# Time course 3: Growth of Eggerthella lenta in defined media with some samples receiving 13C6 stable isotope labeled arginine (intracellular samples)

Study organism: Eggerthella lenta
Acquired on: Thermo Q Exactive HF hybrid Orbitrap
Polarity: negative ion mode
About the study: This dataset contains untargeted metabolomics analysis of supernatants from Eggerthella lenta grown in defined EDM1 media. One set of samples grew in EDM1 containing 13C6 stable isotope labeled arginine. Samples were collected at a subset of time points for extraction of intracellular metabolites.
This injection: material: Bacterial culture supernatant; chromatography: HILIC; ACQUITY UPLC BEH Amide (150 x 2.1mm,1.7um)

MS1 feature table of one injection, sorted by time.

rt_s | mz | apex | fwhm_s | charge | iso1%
290 | 187.9103 | 1.8e4 | 9 | - | -
290 | 241.8318 | 1.7e4 | 15 | - | -
290 | 184.8899 | 1.4e4 | 61 | - | -
290 | 312.0953 | 1.2e4 | 5 | - | -
290 | 241.9137 | 1.1e4 | 14 | - | -
290 | 165.0013 | 1.1e4 | 27 | - | -
290 | 554.7543 | 1.0e4 | 21 | - | -
290 | 83.0251 | 1.0e4 | 6 | - | -
290 | 186.9341 | 1.0e4 | 16 | - | -
290 | 417.8550 | 9.4e3 | 14 | - | -
290 | 159.0664 | 8.5e3 | 7 | - | -
290 | 247.8990 | 7.2e3 | 13 | - | -
290 | 191.9285 | 3.4e4 | 72 | - | -
290 | 214.8237 | 3.1e4 | 7 | - | -
290 | 212.0191 | 2.3e4 | 59 | - | -
290 | 101.9519 | 1.5e4 | 49 | - | -
290 | 189.8117 | 1.5e4 | 14 | - | -
290 | 142.8966 | 7.0e3 | 9 | - | -
291 | 212.0872 | 1.5e4 | 6 | - | -
291 | 174.8648 | 8.9e3 | 13 | - | -
291 | 174.9263 | 7.6e3 | 16 | - | -
291 | 118.0047 | 7.5e3 | 13 | - | -
292 | 146.9413 | 2.3e4 | 16 | - | -
292 | 342.8357 | 7.8e3 | 4 | - | -
292 | 249.9224 | 6.8e3 | 10 | - | -
293 | 166.8918 | 2.0e4 | 63 | - | -
293 | 190.9385 | 1.6e4 | 13 | - | -
293 | 277.8769 | 1.4e4 | 36 | - | -
293 | 338.8410 | 1.1e4 | 37 | - | -
293 | 128.0374 | 1.0e4 | 7 | - | -
293 | 115.0149 | 8.8e3 | 10 | - | -
293 | 158.0459 | 8.2e3 | 12 | - | -
293 | 208.0440 | 7.9e3 | 8 | - | -
293 | 163.8398 | 7.6e3 | 10 | - | -
293 | 90.9874 | 5.1e4 | 6 | - | -
293 | 190.8786 | 2.9e4 | 3 | - | -
293 | 214.8203 | 2.9e4 | 4 | - | -
293 | 214.9355 | 2.7e4 | 7 | - | -
293 | 190.9750 | 2.6e4 | 5 | - | -
293 | 241.8276 | 1.6e4 | 4 | - | -
